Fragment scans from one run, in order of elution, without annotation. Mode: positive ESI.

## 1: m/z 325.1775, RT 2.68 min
83.0859 ... 47
123.0835 ... 52
126.0907 ... 1000
127.0926 ... 65
136.0756 ... 82
137.0610 ... 94
149.0616 ... 53
164.0694 ... 64
182.0817 ... 295
183.0633 ... 76
200.0934 ... 59
263.1225 ... 58
278.1381 ... 51
308.1566 ... 57
309.2091 ... 46
314.1375 ... 52
323.1475 ... 284
323.1808 ... 115

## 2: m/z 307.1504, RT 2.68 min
123.0793 ... 37
125.0586 ... 63
127.0723 ... 41
142.0504 ... 41
151.0600 ... 38
152.0496 ... 38
163.0368 ... 36
165.1272 ... 59
168.0183 ... 37
193.0826 ... 38
227.0887 ... 41
239.0372 ... 35
249.1320 ... 45
278.0961 ... 49
289.1369 ... 102
290.1375 ... 36
305.1362 ... 100
307.1526 ... 1000

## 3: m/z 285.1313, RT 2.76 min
99.0437 ... 132
111.0455 ... 80
112.0878 ... 89
117.0729 ... 95
135.0839 ... 114
142.0960 ... 106
145.0638 ... 76
151.0208 ... 76
187.1091 ... 78
215.0181 ... 86
220.1319 ... 110
223.1109 ... 76
223.1307 ... 156
248.1006 ... 80
249.1487 ... 164
283.0390 ... 95
283.1527 ... 261
285.1294 ... 1000

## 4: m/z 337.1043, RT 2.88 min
89.0608 ... 17
108.0465 ... 12
111.0444 ... 11
166.0898 ... 18
169.9608 ... 10
181.0491 ... 10
215.0225 ... 16
233.0698 ... 16
240.1066 ... 13
251.1299 ... 10
253.2505 ... 9
306.0879 ... 10
315.1442 ... 10
319.1069 ... 10
335.1146 ... 10
335.1506 ... 14
335.1855 ... 19
337.1030 ... 1000

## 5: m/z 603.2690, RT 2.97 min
149.0591 ... 26
181.0501 ... 71
207.0692 ... 28
209.0486 ... 69
209.0784 ... 29
227.0590 ... 141
245.0696 ... 314
263.0802 ... 367
263.1213 ... 28
264.0807 ... 28
281.0867 ... 34
305.1361 ... 27
307.1570 ... 84
415.1638 ... 1000
416.1668 ... 216
417.1671 ... 50
419.1562 ... 28
433.1760 ... 42

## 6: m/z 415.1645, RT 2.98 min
163.0750 ... 170
173.0562 ... 160
190.0582 ... 208
207.0841 ... 163
211.1343 ... 219
211.1835 ... 132
227.0608 ... 288
235.0961 ... 177
245.0697 ... 607
263.0819 ... 885
266.0916 ... 135
268.0640 ... 149
273.1621 ... 177
279.0513 ... 132
319.1298 ... 142
335.1938 ... 128
379.1932 ... 132
415.1593 ... 1000

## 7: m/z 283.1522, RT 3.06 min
95.0908 ... 36
107.0470 ... 107
108.0469 ... 51
127.1081 ... 41
129.0529 ... 32
133.0630 ... 38
134.0534 ... 31
139.0411 ... 42
158.0217 ... 34
174.0913 ... 33
176.1560 ... 31
183.1439 ... 59
187.1121 ... 39
195.1008 ... 65
258.9090 ... 35
259.0492 ... 33
281.1301 ... 43
283.1531 ... 1000

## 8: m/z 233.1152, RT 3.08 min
126.0967 ... 32
134.9994 ... 24
139.0531 ... 36
157.0867 ... 23
162.0700 ... 21
167.9887 ... 19
178.0889 ... 19
179.0236 ... 31
196.0773 ... 34
205.0787 ... 33
211.0647 ... 20
216.1302 ... 29
222.2600 ... 46
229.9274 ... 28
231.1008 ... 27
233.1131 ... 1000

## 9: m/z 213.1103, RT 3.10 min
77.0405 ... 22
93.0675 ... 27
99.0459 ... 23
104.9049 ... 23
105.0331 ... 234
106.0367 ... 239
109.0640 ... 22
149.0589 ... 475
150.0636 ... 850
151.0656 ... 56
154.0519 ... 21
155.1071 ... 21
165.0261 ... 36
172.9811 ... 23
183.0522 ... 25
200.0966 ... 37
201.0932 ... 23
213.1105 ... 1000

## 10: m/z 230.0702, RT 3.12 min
77.0383 ... 23
105.0331 ... 524
106.0377 ... 70
119.0022 ... 17
145.0172 ... 43
149.0601 ... 184
150.0640 ... 111
160.9914 ... 77
163.0268 ... 65
179.0017 ... 132
181.0387 ... 74
197.0121 ... 255
207.0542 ... 73
212.0976 ... 28
215.0222 ... 392
216.0267 ... 27
225.0661 ... 62
230.0702 ... 1000

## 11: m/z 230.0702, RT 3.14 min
77.0386 ... 26
95.0505 ... 26
105.0335 ... 670
106.0367 ... 109
145.0190 ... 27
149.0591 ... 201
150.0641 ... 128
160.9903 ... 99
163.0279 ... 106
179.0021 ... 238
181.0376 ... 110
197.0127 ... 364
207.0542 ... 68
212.0928 ... 25
215.0224 ... 463
216.0302 ... 30
225.0643 ... 73
230.0703 ... 1000

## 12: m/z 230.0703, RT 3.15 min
77.0385 ... 25
95.0479 ... 28
105.0333 ... 531
106.0361 ... 43
145.0194 ... 20
149.0588 ... 115
150.0644 ... 76
160.9885 ... 42
163.0293 ... 75
179.0029 ... 167
180.0084 ... 20
181.0365 ... 53
197.0120 ... 251
207.0530 ... 59
215.0231 ... 293
216.0263 ... 22
225.0629 ... 48
230.0702 ... 1000

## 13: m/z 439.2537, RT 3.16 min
89.0589 ... 199
133.0860 ... 143
144.0779 ... 87
155.0988 ... 38
166.0909 ... 68
177.1119 ... 50
188.1053 ... 53
210.1151 ... 39
230.0672 ... 26
232.1303 ... 36
233.0785 ... 1000
247.0831 ... 21
283.0247 ... 28
334.0986 ... 23
428.2572 ... 26
437.1266 ... 59
437.2520 ... 77

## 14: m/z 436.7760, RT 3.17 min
89.0594 ... 1000
133.0835 ... 794
144.0745 ... 223
149.0632 ... 236
166.0924 ... 312
177.1091 ... 592
188.1016 ... 336
199.1258 ... 277
221.1375 ... 575
225.1447 ... 250
230.0696 ... 229
243.1523 ... 329
254.1452 ... 219
265.1629 ... 264
283.0311 ... 490
428.2587 ... 243
435.1583 ... 414
435.2333 ... 315

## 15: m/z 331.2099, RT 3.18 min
89.0612 ... 27
105.0333 ... 64
139.0210 ... 20
149.0604 ... 703
150.0661 ... 59
160.9888 ... 26
174.0956 ... 22
175.0853 ... 21
199.0953 ... 22
215.0217 ... 38
219.1408 ... 22
230.0719 ... 87
243.1447 ... 22
255.1176 ... 21
267.0544 ... 26
313.1815 ... 22
329.1912 ... 66
331.2092 ... 1000

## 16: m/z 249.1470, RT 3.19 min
106.0337 ... 97
129.0257 ... 66
136.1209 ... 63
147.1180 ... 94
155.0921 ... 82
156.9866 ... 73
160.1133 ... 76
161.0089 ... 66
161.0528 ... 63
179.0017 ... 69
191.1083 ... 115
197.0756 ... 148
197.1306 ... 63
205.1211 ... 66
214.0788 ... 151
216.0237 ... 69
247.0933 ... 127
249.1476 ... 1000

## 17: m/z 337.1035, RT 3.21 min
125.0958 ... 10
172.9571 ... 10
178.1330 ... 11
179.0044 ... 11
189.0889 ... 10
193.0094 ... 11
197.0207 ... 10
215.0192 ... 27
223.0730 ... 13
230.0633 ... 29
231.1100 ... 14
285.0628 ... 27
313.0722 ... 12
317.1743 ... 20
319.1536 ... 11
335.1461 ... 15
335.1826 ... 151
337.1056 ... 1000

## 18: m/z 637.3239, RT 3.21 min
89.0604 ... 47
133.0863 ... 57
271.1429 ... 61
323.1490 ... 69
323.1794 ... 105
329.1483 ... 109
335.1855 ... 85
337.1142 ... 47
343.1640 ... 626
344.1741 ... 1000
345.1766 ... 362
427.2406 ... 53
469.2574 ... 82
470.2670 ... 97
512.2394 ... 186
633.8411 ... 266
634.3540 ... 72
637.3233 ... 940

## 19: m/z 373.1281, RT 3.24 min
149.0588 ... 324
167.0679 ... 425
175.0753 ... 361
249.0640 ... 183
253.0864 ... 153
263.0738 ... 147
269.1352 ... 153
271.0981 ... 193
277.0900 ... 144
285.1147 ... 138
313.1047 ... 603
314.1237 ... 138
337.1203 ... 150
341.1352 ... 291
355.1189 ... 1000
356.1251 ... 269
371.2496 ... 248
373.1249 ... 771

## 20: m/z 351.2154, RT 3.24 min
138.0869 ... 23
139.0774 ... 28
143.1113 ... 23
145.1072 ... 28
149.0655 ... 33
188.0746 ... 24
215.0893 ... 31
230.0697 ... 45
264.0983 ... 26
277.1933 ... 26
293.1315 ... 55
293.1743 ... 56
294.1770 ... 25
333.2033 ... 33
335.2296 ... 38
349.1569 ... 107
349.2105 ... 61
351.2134 ... 1000

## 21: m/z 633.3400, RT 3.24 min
89.0598 ... 201
133.0871 ... 163
155.0686 ... 77
177.1090 ... 91
215.0551 ... 66
277.1424 ... 71
289.1618 ... 81
297.1094 ... 62
335.1816 ... 67
337.1057 ... 68
343.1642 ... 62
344.1703 ... 121
622.3471 ... 180
622.8505 ... 100
630.3323 ... 392
630.8349 ... 331
631.3378 ... 148
633.3420 ... 1000

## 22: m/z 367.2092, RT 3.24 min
127.0801 ... 40
137.0623 ... 37
163.1144 ... 35
167.0691 ... 47
207.1006 ... 42
211.0494 ... 38
211.1615 ... 71
215.0233 ... 44
251.1255 ... 272
252.1304 ... 46
265.1413 ... 38
291.1575 ... 67
293.1370 ... 53
313.1758 ... 45
349.1993 ... 93
365.1358 ... 789
365.1927 ... 278
367.2066 ... 1000

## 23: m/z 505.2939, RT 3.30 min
89.0596 ... 971
133.0871 ... 1000
155.1041 ... 217
166.0915 ... 535
177.1123 ... 473
181.0540 ... 177
188.1044 ... 489
191.0615 ... 173
210.1173 ... 425
221.1358 ... 179
222.1450 ... 161
232.1291 ... 188
233.0797 ... 181
254.1443 ... 193
265.1633 ... 155
276.1612 ... 201
421.1913 ... 153
505.2932 ... 248

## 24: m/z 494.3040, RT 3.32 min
80.0560 ... 49
89.0590 ... 223
133.0851 ... 236
149.0585 ... 43
177.1076 ... 107
179.1207 ... 40
233.0781 ... 42
265.1392 ... 45
285.0649 ... 43
307.1925 ... 43
334.1020 ... 39
337.1029 ... 50
367.1610 ... 41
389.1797 ... 50
474.3561 ... 1000
475.3590 ... 200
491.2585 ... 84
492.2478 ... 115

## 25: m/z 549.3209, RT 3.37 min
89.0598 ... 255
133.0852 ... 323
144.0789 ... 71
166.0890 ... 91
177.1107 ... 160
188.1034 ... 117
210.1161 ... 74
221.1433 ... 110
232.1326 ... 91
233.0775 ... 110
233.1194 ... 40
254.1464 ... 65
337.1054 ... 1000
338.1134 ... 181
339.1099 ... 52
538.8314 ... 34
546.8416 ... 62
549.3171 ... 87

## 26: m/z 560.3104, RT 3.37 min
87.0448 ... 30
89.0593 ... 86
133.0868 ... 47
166.0926 ... 48
177.1113 ... 67
192.0768 ... 24
210.1164 ... 28
233.0753 ... 25
254.1479 ... 24
337.1034 ... 84
349.1924 ... 24
388.1257 ... 22
549.3204 ... 99
549.8199 ... 59
557.3069 ... 130
557.8358 ... 125
558.3251 ... 78
560.3091 ... 1000

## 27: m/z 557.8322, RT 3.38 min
89.0592 ... 469
133.0851 ... 500
166.0923 ... 128
177.1135 ... 456
210.1142 ... 182
243.1230 ... 131
254.1462 ... 192
262.1326 ... 136
298.1728 ... 151
337.1031 ... 136
549.3242 ... 644
549.8178 ... 536
555.1983 ... 269
555.3436 ... 308
555.8709 ... 131
556.1996 ... 146
556.2392 ... 146
557.8391 ... 1000

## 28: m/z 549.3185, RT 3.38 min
87.0434 ... 23
89.0597 ... 104
133.0879 ... 200
144.0787 ... 38
166.0913 ... 51
175.0915 ... 27
177.1162 ... 36
188.1004 ... 52
210.1140 ... 27
232.1317 ... 25
233.0807 ... 86
233.1166 ... 45
337.1048 ... 1000
338.1071 ... 172
339.1049 ... 35
357.1338 ... 29
365.1350 ... 34
546.2980 ... 24

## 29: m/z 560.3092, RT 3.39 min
89.0582 ... 67
133.0871 ... 101
163.0459 ... 62
166.0880 ... 61
177.1133 ... 97
210.1159 ... 63
232.1296 ... 79
233.0802 ... 56
249.1467 ... 71
254.1435 ... 53
277.0978 ... 56
337.1017 ... 121
549.3171 ... 119
557.3012 ... 106
557.8400 ... 97
558.2918 ... 69
558.3353 ... 106
560.3094 ... 1000

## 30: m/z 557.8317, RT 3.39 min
89.0588 ... 750
133.0831 ... 1000
177.1139 ... 939
180.1049 ... 386
199.0315 ... 326
210.1128 ... 402
217.1224 ... 326
221.1414 ... 326
243.1485 ... 500
293.1328 ... 341
352.1071 ... 341
359.1232 ... 333
549.3264 ... 599
549.8120 ... 439
552.6100 ... 417
555.1730 ... 470
555.2385 ... 614
557.8370 ... 849

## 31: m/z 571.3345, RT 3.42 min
89.0591 ... 937
133.0849 ... 1000
166.0908 ... 364
177.1106 ... 333
184.0753 ... 188
188.1063 ... 267
199.1239 ... 230
221.1391 ... 294
232.1309 ... 536
254.1465 ... 258
261.1054 ... 267
265.1630 ... 188
283.0239 ... 197
337.1020 ... 255
365.1367 ... 473
569.2099 ... 176
569.2767 ... 206
569.3253 ... 185

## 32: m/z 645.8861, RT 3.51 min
89.0605 ... 397
133.0864 ... 817
149.0590 ... 170
163.0718 ... 183
177.1120 ... 577
193.0840 ... 173
276.1481 ... 211
291.1387 ... 186
317.1683 ... 164
327.2057 ... 183
335.1776 ... 177
337.1080 ... 1000
338.1070 ... 268
443.5309 ... 139
637.3766 ... 249
638.3658 ... 183
643.9191 ... 202
645.8784 ... 678

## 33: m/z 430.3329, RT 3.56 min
89.0618 ... 98
118.0873 ... 70
123.0317 ... 66
133.0856 ... 72
149.0602 ... 79
151.1141 ... 79
153.0545 ... 68
180.1001 ... 68
181.0462 ... 124
203.0701 ... 70
232.0603 ... 76
233.0788 ... 159
287.1527 ... 66
339.0057 ... 70
341.1550 ... 79
348.1163 ... 129
398.2133 ... 72
430.3283 ... 1000

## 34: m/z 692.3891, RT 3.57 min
89.0602 ... 99
107.0527 ... 51
166.0906 ... 58
181.0503 ... 62
221.1346 ... 48
351.1804 ... 62
351.2065 ... 49
375.1621 ... 68
377.1590 ... 57
377.1917 ... 62
379.1739 ... 49
381.1937 ... 60
469.2504 ... 48
681.4006 ... 150
689.3782 ... 57
689.9048 ... 372
690.4086 ... 174
692.3896 ... 1000

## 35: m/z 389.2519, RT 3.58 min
149.0578 ... 41
200.0677 ... 22
200.0896 ... 34
201.0818 ... 28
203.0939 ... 28
204.0733 ... 24
234.0846 ... 35
238.0896 ... 23
275.1217 ... 28
284.0873 ... 23
317.1809 ... 22
331.2050 ... 24
333.1689 ... 22
369.1407 ... 27
373.2191 ... 21
387.1073 ... 21
387.2287 ... 51
389.2501 ... 1000

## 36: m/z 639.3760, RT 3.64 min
211.1296 ... 126
231.1106 ... 230
285.1577 ... 133
301.1504 ... 191
303.1662 ... 96
323.1860 ... 171
331.1843 ... 105
343.1615 ... 296
344.1689 ... 561
345.1731 ... 126
450.1782 ... 115
468.2505 ... 1000
469.2551 ... 313
593.3339 ... 983
594.3371 ... 607
595.3362 ... 108
637.2606 ... 306
639.3813 ... 882

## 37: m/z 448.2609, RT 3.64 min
123.1194 ... 53
128.0710 ... 124
167.0672 ... 47
227.1281 ... 126
249.1375 ... 171
271.2048 ... 49
322.1691 ... 59
323.1744 ... 458
324.1809 ... 57
412.3197 ... 51
428.3156 ... 245
429.3180 ... 72
430.2487 ... 74
430.3309 ... 1000
431.2234 ... 72
431.3400 ... 328
446.3098 ... 51
448.2576 ... 769

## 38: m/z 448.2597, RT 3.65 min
128.0726 ... 73
161.1298 ... 34
163.1095 ... 28
167.0676 ... 29
227.1293 ... 38
245.1385 ... 77
292.1491 ... 29
322.1685 ... 68
323.1764 ... 256
411.2075 ... 33
428.3157 ... 68
429.3121 ... 61
430.3321 ... 1000
431.2233 ... 42
431.3303 ... 193
432.3464 ... 36
446.3260 ... 56
448.2611 ... 622

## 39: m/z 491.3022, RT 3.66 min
89.0592 ... 542
102.0685 ... 195
107.0738 ... 141
124.0829 ... 234
133.0859 ... 1000
134.0853 ... 144
146.0938 ... 311
155.0991 ... 350
177.1143 ... 524
199.1309 ... 154
243.1560 ... 190
245.1417 ... 111
247.1289 ... 129
255.0902 ... 139
351.2779 ... 121
472.3439 ... 257
475.2527 ... 118
489.2467 ... 144

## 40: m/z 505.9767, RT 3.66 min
80.0542 ... 269
87.0433 ... 172
89.0604 ... 645
102.0676 ... 335
124.0790 ... 343
133.0871 ... 1000
134.0889 ... 151
146.0927 ... 205
155.0988 ... 347
166.0903 ... 168
168.1065 ... 112
177.1126 ... 782
178.1162 ... 164
199.1256 ... 446
245.1372 ... 85
265.1574 ... 141
503.3017 ... 85
504.2812 ... 86

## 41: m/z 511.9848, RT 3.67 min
89.0591 ... 892
102.0672 ... 167
133.0864 ... 1000
144.0775 ... 362
155.0976 ... 201
166.0889 ... 292
177.1130 ... 760
190.1220 ... 139
199.1292 ... 148
212.1377 ... 134
221.1357 ... 139
243.1445 ... 145
254.1462 ... 181
309.1886 ... 167
441.2609 ... 145
486.3050 ... 136
509.3152 ... 148
510.2703 ... 139

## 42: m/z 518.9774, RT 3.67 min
89.0593 ... 963
99.0450 ... 190
102.0686 ... 209
124.0797 ... 193
133.0874 ... 1000
134.0894 ... 212
166.0938 ... 663
177.1163 ... 344
188.1007 ... 423
199.1219 ... 316
205.7721 ... 169
210.1176 ... 429
221.1396 ... 209
232.1241 ... 374
254.1385 ... 169
294.8380 ... 175
308.1511 ... 163
477.2276 ... 169

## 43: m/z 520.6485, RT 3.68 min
80.0529 ... 228
87.0429 ... 81
89.0605 ... 1000
102.0683 ... 539
124.0808 ... 444
131.0705 ... 91
133.0875 ... 868
146.0949 ... 245
155.1020 ... 392
164.1048 ... 212
166.0934 ... 99
177.1118 ... 635
199.1253 ... 205
210.1142 ... 100
221.1412 ... 164
254.1413 ... 89
277.1487 ... 91
337.1068 ... 102

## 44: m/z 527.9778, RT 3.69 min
80.0557 ... 250
87.0453 ... 147
89.0591 ... 1000
102.0675 ... 195
133.0854 ... 536
144.0765 ... 341
146.0949 ... 195
166.0905 ... 293
167.0740 ... 176
177.1136 ... 618
188.0996 ... 147
199.1244 ... 142
221.1414 ... 380
232.1335 ... 176
265.1576 ... 154
351.2187 ... 250
525.2311 ... 159
525.3083 ... 144

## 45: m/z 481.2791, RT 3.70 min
99.0462 ... 91
114.0522 ... 93
183.1158 ... 110
209.1361 ... 235
215.0285 ... 102
227.1584 ... 93
323.1489 ... 112
365.1676 ... 93
409.2397 ... 216
427.2457 ... 91
445.2516 ... 123
463.2035 ... 102
463.2658 ... 227
464.2627 ... 214
465.2810 ... 156
479.2274 ... 123
479.2654 ... 181
481.2741 ... 1000

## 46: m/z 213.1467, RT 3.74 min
108.0864 ... 45
123.0785 ... 39
125.0950 ... 40
135.1196 ... 84
136.1197 ... 137
141.1210 ... 37
142.0891 ... 45
150.0641 ... 118
151.0730 ... 35
152.0434 ... 39
153.0607 ... 31
155.1141 ... 70
176.1401 ... 42
191.0540 ... 30
194.1041 ... 37
200.0947 ... 36
209.1617 ... 30
213.1460 ... 1000

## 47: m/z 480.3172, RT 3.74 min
123.0434 ... 33
146.0098 ... 31
148.0154 ... 31
249.1512 ... 52
251.1620 ... 657
252.1649 ... 147
283.0844 ... 33
291.1562 ... 32
328.2946 ... 37
377.1405 ... 30
382.3478 ... 1000
383.3508 ... 287
384.3524 ... 33
400.3576 ... 247
401.3627 ... 97
440.4164 ... 30
478.2307 ... 34
480.3139 ... 938

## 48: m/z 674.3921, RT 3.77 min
163.0777 ... 41
257.1269 ... 101
291.1703 ... 42
337.1076 ... 105
338.2026 ... 37
343.1656 ... 48
360.1862 ... 35
363.1794 ... 43
363.2180 ... 40
365.1376 ... 133
415.2246 ... 45
423.2115 ... 53
424.2261 ... 243
425.2251 ... 42
549.3032 ... 158
550.3151 ... 98
672.3704 ... 38
674.3898 ... 1000

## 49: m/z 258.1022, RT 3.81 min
85.0343 ... 73
95.0893 ... 68
105.0322 ... 231
137.0951 ... 62
155.0343 ... 68
160.9913 ... 62
162.9933 ... 62
163.0752 ... 255
164.0789 ... 461
178.9497 ... 62
179.0010 ... 127
189.0660 ... 64
197.0100 ... 134
197.0511 ... 62
215.0231 ... 268
218.0930 ... 66
241.0826 ... 75
258.1027 ... 1000

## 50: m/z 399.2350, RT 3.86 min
89.0615 ... 117
99.0480 ... 92
105.0323 ... 121
125.0929 ... 79
149.0613 ... 296
157.0827 ... 104
163.1172 ... 79
168.1069 ... 79
179.0028 ... 92
193.0783 ... 88
199.1093 ... 108
215.0295 ... 77
261.1701 ... 79
343.1926 ... 90
343.3348 ... 79
356.2122 ... 81
397.2234 ... 167
399.2381 ... 1000

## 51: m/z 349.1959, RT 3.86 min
109.1007 ... 73
111.0876 ... 83
135.1151 ... 113
151.0948 ... 76
174.1397 ... 71
175.0728 ... 144
209.0820 ... 71
218.1365 ... 69
249.1479 ... 97
251.9257 ... 69
252.1658 ... 78
267.1255 ... 144
287.1540 ... 104
292.1562 ... 69
329.2663 ... 95
347.1909 ... 258
347.2253 ... 125
349.1984 ... 1000

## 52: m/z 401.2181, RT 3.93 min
95.0884 ... 134
105.0355 ... 107
123.0791 ... 115
175.0981 ... 227
175.1416 ... 93
178.9981 ... 88
213.1135 ... 150
215.0266 ... 174
247.0945 ... 162
282.0824 ... 115
337.1530 ... 100
381.2385 ... 112
381.2893 ... 153
399.1153 ... 141
399.2280 ... 103
399.2934 ... 131
399.3331 ... 119
401.2144 ... 1000

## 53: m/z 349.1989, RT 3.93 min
80.0245 ... 28
163.0748 ... 54
169.0719 ... 25
189.1275 ... 26
197.1172 ... 38
199.0486 ... 26
229.1045 ... 25
237.0951 ... 34
245.0625 ... 34
251.1259 ... 31
257.1382 ... 29
287.0983 ... 27
304.1248 ... 28
331.1897 ... 31
333.2518 ... 41
347.1598 ... 31
347.1868 ... 32
349.2001 ... 1000

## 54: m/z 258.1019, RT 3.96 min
105.0336 ... 247
117.0931 ... 65
124.0481 ... 35
145.0690 ... 42
160.9915 ... 127
163.0764 ... 167
164.0808 ... 190
179.0029 ... 160
191.0574 ... 64
197.0130 ... 356
197.0827 ... 224
198.0138 ... 37
206.0874 ... 126
209.0709 ... 79
215.0230 ... 546
233.0290 ... 44
240.1301 ... 46
258.1017 ... 1000

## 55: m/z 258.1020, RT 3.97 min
105.0336 ... 145
106.0364 ... 28
117.0905 ... 58
145.0691 ... 29
160.9916 ... 36
163.0752 ... 169
164.0789 ... 123
165.0821 ... 35
179.0026 ... 150
191.0598 ... 44
197.0137 ... 192
197.0840 ... 279
206.0886 ... 152
209.0652 ... 68
215.0228 ... 288
239.1284 ... 30
240.1314 ... 49
258.1017 ... 1000

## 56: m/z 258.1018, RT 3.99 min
105.0336 ... 213
117.0914 ... 70
145.0693 ... 102
160.9905 ... 87
163.0752 ... 337
164.0780 ... 127
173.0521 ... 48
179.0008 ... 181
191.0582 ... 72
197.0122 ... 389
197.0840 ... 294
206.0887 ... 177
209.0680 ... 62
215.0217 ... 547
216.0290 ... 86
237.0449 ... 45
239.1291 ... 84
258.1024 ... 1000

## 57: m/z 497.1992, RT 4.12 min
97.1071 ... 21
115.0548 ... 23
216.1251 ... 23
235.1339 ... 27
245.0706 ... 23
259.0943 ... 1000
260.0983 ... 198
261.1096 ... 603
262.1155 ... 107
263.1264 ... 24
275.1829 ... 24
337.1050 ... 22
437.1744 ... 48
494.3712 ... 42
495.2185 ... 42
495.2581 ... 42
495.2959 ... 36
497.1995 ... 418

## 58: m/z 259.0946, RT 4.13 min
259.0158 ... 7
259.0943 ... 1000

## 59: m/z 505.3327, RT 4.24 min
121.0994 ... 48
191.1068 ... 31
235.1259 ... 31
246.1453 ... 53
267.1611 ... 40
291.1395 ... 49
293.1740 ... 37
305.1311 ... 33
351.8796 ... 29
357.6721 ... 33
367.1465 ... 30
411.6905 ... 32
471.2589 ... 35
502.3290 ... 31
502.9249 ... 30
503.2238 ... 32
503.2790 ... 91
505.3366 ... 1000

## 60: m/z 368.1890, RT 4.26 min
114.0534 ... 117
141.1240 ... 120
143.1074 ... 202
162.1172 ... 117
178.1590 ... 149
192.0347 ... 126
205.1165 ... 132
211.1426 ... 143
222.1026 ... 132
225.1531 ... 132
274.1969 ... 126
308.1650 ... 214
322.1852 ... 222
335.7145 ... 126
349.1858 ... 167
366.0720 ... 126
366.1398 ... 988
368.1910 ... 1000

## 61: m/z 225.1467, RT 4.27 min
97.0653 ... 99
105.0316 ... 93
110.0616 ... 93
110.1051 ... 89
113.0579 ... 111
137.0975 ... 96
151.0191 ... 96
167.1075 ... 96
179.0808 ... 96
184.0904 ... 176
193.0944 ... 114
200.9860 ... 114
202.1056 ... 176
204.0914 ... 93
207.1396 ... 114
208.1407 ... 117
209.1185 ... 93
225.1501 ... 1000

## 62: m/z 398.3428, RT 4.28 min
133.1026 ... 28
141.0899 ... 16
149.0594 ... 15
175.0781 ... 16
199.1440 ... 16
201.1678 ... 15
203.1367 ... 21
205.1335 ... 18
215.0297 ... 17
221.1533 ... 15
227.1399 ... 19
294.1418 ... 15
342.1593 ... 15
351.1436 ... 21
361.2393 ... 19
378.2386 ... 21
396.2406 ... 29
398.3423 ... 1000

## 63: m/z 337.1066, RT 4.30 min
139.1139 ... 6
154.1361 ... 9
166.1310 ... 18
181.0864 ... 7
183.0914 ... 6
190.9616 ... 6
195.0285 ... 9
210.0186 ... 7
214.8722 ... 6
221.0376 ... 8
226.1501 ... 31
249.1853 ... 6
256.1054 ... 7
296.0072 ... 7
311.0587 ... 6
335.1792 ... 26
335.2182 ... 7
337.1055 ... 1000

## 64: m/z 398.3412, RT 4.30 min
99.0434 ... 23
117.0730 ... 22
120.0774 ... 22
136.1106 ... 29
173.1252 ... 38
185.0215 ... 22
185.1587 ... 20
213.0039 ... 23
233.1099 ... 26
249.0733 ... 22
255.2174 ... 34
257.1489 ... 22
263.1427 ... 21
324.2436 ... 21
326.1057 ... 24
335.2392 ... 29
382.1909 ... 24
398.3426 ... 1000

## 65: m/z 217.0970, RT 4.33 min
84.1152 ... 136
105.0343 ... 127
106.0379 ... 108
131.0807 ... 62
135.9252 ... 110
155.9756 ... 68
156.9537 ... 79
157.0616 ... 62
173.9682 ... 54
176.1302 ... 54
178.9974 ... 59
181.1566 ... 54
197.0121 ... 145
201.0414 ... 59
204.0546 ... 176
215.0246 ... 252
215.1099 ... 119
217.1005 ... 1000

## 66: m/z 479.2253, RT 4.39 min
109.0621 ... 88
119.0858 ... 90
149.0585 ... 88
170.0845 ... 64
175.1444 ... 77
237.1664 ... 75
249.0473 ... 130
267.1757 ... 69
363.1813 ... 80
376.2834 ... 71
444.2487 ... 73
461.3324 ... 77
475.7205 ... 73
476.2830 ... 93
477.2129 ... 106
477.2453 ... 314
477.2872 ... 314
479.2258 ... 1000

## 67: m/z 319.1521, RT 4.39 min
94.0336 ... 68
122.0775 ... 61
137.0953 ... 111
149.0107 ... 63
149.0598 ... 174
151.0759 ... 88
160.0837 ... 63
197.1087 ... 68
203.0910 ... 86
219.1385 ... 68
223.0699 ... 70
237.1495 ... 79
239.1254 ... 72
267.1430 ... 61
301.2369 ... 88
310.2074 ... 63
317.2265 ... 79
319.1496 ... 1000

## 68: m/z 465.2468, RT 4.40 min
85.0645 ... 108
111.0800 ... 91
133.0981 ... 98
136.9311 ... 77
141.0894 ... 96
163.0745 ... 94
179.0011 ... 81
203.0824 ... 73
249.1149 ... 91
274.1873 ... 89
306.1346 ... 81
307.1126 ... 89
333.0653 ... 89
391.2089 ... 81
420.2153 ... 75
446.2153 ... 83
463.2760 ... 201
465.2449 ... 1000

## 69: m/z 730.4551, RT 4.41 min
135.0846 ... 31
211.1220 ... 27
301.0985 ... 28
313.1899 ... 76
337.1039 ... 38
343.1633 ... 53
352.9640 ... 30
417.2235 ... 40
419.2598 ... 43
479.2709 ... 28
480.2892 ... 124
481.2886 ... 79
605.3675 ... 161
606.3716 ... 55
610.3064 ... 31
626.2215 ... 30
728.4387 ... 109
730.4517 ... 1000

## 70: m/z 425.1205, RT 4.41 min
105.0706 ... 64
149.0943 ... 77
155.1066 ... 77
163.0749 ... 165
170.1101 ... 52
212.1186 ... 56
215.0289 ... 62
226.8565 ... 53
293.1818 ... 71
294.1950 ... 100
300.1411 ... 74
361.2331 ... 83
367.1962 ... 88
407.2704 ... 55
423.2286 ... 135
423.2492 ... 135
423.3022 ... 53
425.1257 ... 1000

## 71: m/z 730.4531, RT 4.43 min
96.9399 ... 30
230.0020 ... 27
247.0892 ... 26
313.1895 ... 42
343.1646 ... 73
360.2429 ... 26
390.2360 ... 24
406.2512 ... 33
479.2757 ... 37
480.2846 ... 216
481.2904 ... 61
482.2993 ... 24
507.1312 ... 27
605.3701 ... 220
606.3752 ... 68
607.3557 ... 24
728.4360 ... 52
730.4547 ... 1000

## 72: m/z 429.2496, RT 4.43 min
95.0878 ... 178
99.0806 ... 133
121.0990 ... 159
123.0810 ... 214
139.1117 ... 133
153.0903 ... 126
163.0726 ... 278
227.1282 ... 133
253.1960 ... 152
271.1586 ... 320
275.0865 ... 142
277.2160 ... 142
387.2101 ... 129
396.2456 ... 149
411.2455 ... 197
412.2165 ... 133
427.1785 ... 149
429.2469 ... 1000

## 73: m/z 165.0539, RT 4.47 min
84.9611 ... 107
91.0454 ... 86
105.0309 ... 57
106.0345 ... 86
107.0370 ... 52
108.0245 ... 68
109.1006 ... 68
112.1110 ... 68
118.9738 ... 49
121.0285 ... 599
123.0754 ... 99
124.0866 ... 76
125.9902 ... 81
126.0110 ... 57
141.9632 ... 65
147.1233 ... 86
163.0236 ... 115
165.0540 ... 1000

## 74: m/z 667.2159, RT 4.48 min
149.0575 ... 21
227.1329 ... 22
233.0931 ... 20
335.1824 ... 30
335.2284 ... 22
337.1055 ... 637
338.1151 ... 73
353.1011 ... 1000
354.0551 ... 20
354.1023 ... 190
355.1003 ... 49
485.7566 ... 22
664.4097 ... 23
665.3572 ... 28

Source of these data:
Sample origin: Homo sapiens
Instrument: maXis
Preparation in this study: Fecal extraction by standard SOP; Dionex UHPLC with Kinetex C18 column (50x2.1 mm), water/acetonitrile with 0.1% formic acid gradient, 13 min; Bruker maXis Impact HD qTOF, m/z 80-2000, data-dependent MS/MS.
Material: feces
Title: Danone fermentation study
Repository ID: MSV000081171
